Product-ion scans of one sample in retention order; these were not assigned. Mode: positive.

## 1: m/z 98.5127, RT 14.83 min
87.0046 / 100
96.0099 / 71
97.0105 / 17
77.9999 / 14
88.0054 / 9
95.0119 / 4
86.0076 / 4
82.9967 / 3
79.0004 / 3

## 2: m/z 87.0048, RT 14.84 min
87.0051 / 100
77.0009 / 25
82.9959 / 11
81.9987 / 9
81.8693 / 7

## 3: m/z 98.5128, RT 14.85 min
87.0047 / 100
96.0100 / 90
77.9993 / 17
97.0108 / 13
88.0048 / 9
82.9975 / 4
86.0077 / 3
95.0120 / 2
90.9488 / 2
78.9997 / 2

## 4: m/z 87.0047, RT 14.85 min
87.0035 / 100
83.9994 / 9
77.9985 / 8
81.9937 / 7
82.9801 / 7
84.9447 / 7
81.9373 / 4
83.0952 / 3

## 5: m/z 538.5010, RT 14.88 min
507.4971 / 100
498.4963 / 96
451.4897 / 18
442.4860 / 15
395.4854 / 14
498.9909 / 13
525.9620 / 12
229.9215 / 12
321.9218 / 11
453.9485 / 10

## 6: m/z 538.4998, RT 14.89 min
507.5045 / 100
498.4919 / 71
507.9992 / 16
451.4872 / 14
516.4976 / 12
442.4841 / 9
498.9904 / 9
250.9412 / 9
365.8337 / 8
480.4772 / 7

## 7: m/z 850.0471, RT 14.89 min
808.0007 / 100
809.0035 / 20
850.0485 / 16
675.9802 / 8
246.9249 / 5
543.9568 / 4
809.9871 / 4
451.9485 / 4
165.9428 / 3
212.9164 / 3

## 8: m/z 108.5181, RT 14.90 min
87.0047 / 100
96.0100 / 65
86.0069 / 15
77.9994 / 15
95.0114 / 11
105.0155 / 10
98.0146 / 9
77.0012 / 4
82.9969 / 4
99.0123 / 3

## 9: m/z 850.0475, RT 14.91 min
808.0016 / 100
809.0028 / 13
850.0419 / 11
675.9872 / 7
245.9368 / 5
228.9113 / 4
807.9082 / 4
694.0201 / 3
319.9358 / 3
825.2099 / 3

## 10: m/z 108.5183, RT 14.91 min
87.0047 / 100
96.0100 / 68
77.9990 / 20
86.0075 / 19
95.0122 / 18
105.0155 / 7
98.0142 / 6
77.0015 / 4
82.9981 / 3
99.9491 / 3

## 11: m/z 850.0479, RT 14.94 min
808.0005 / 100
850.0509 / 24
809.0016 / 18
675.9833 / 5
228.9116 / 4
543.9581 / 4
563.9642 / 3
175.9884 / 3
359.9501 / 2
431.9500 / 2

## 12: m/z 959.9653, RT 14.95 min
958.0005 / 100
922.0195 / 68
789.9933 / 39
959.9612 / 38
230.8943 / 34
321.9351 / 30
690.0719 / 28
299.9386 / 27
467.9276 / 25
822.3591 / 25

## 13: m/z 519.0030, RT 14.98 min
507.5014 / 100
498.4960 / 56
509.9994 / 31
498.9935 / 25
519.0046 / 25
480.4841 / 20
501.2104 / 18
516.4984 / 15
302.8244 / 13
508.0000 / 13

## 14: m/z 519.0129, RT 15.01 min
507.4999 / 100
519.0091 / 70
498.4928 / 66
509.9987 / 31
500.9935 / 23
489.4884 / 22
508.0042 / 18
480.4944 / 16
487.4214 / 14
516.4984 / 14

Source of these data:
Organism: Homo sapiens
Acquired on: maXis 4G
Preparation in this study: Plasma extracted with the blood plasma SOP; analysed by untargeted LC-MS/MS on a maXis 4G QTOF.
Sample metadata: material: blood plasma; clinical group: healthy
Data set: Nobel twin study blood plasma
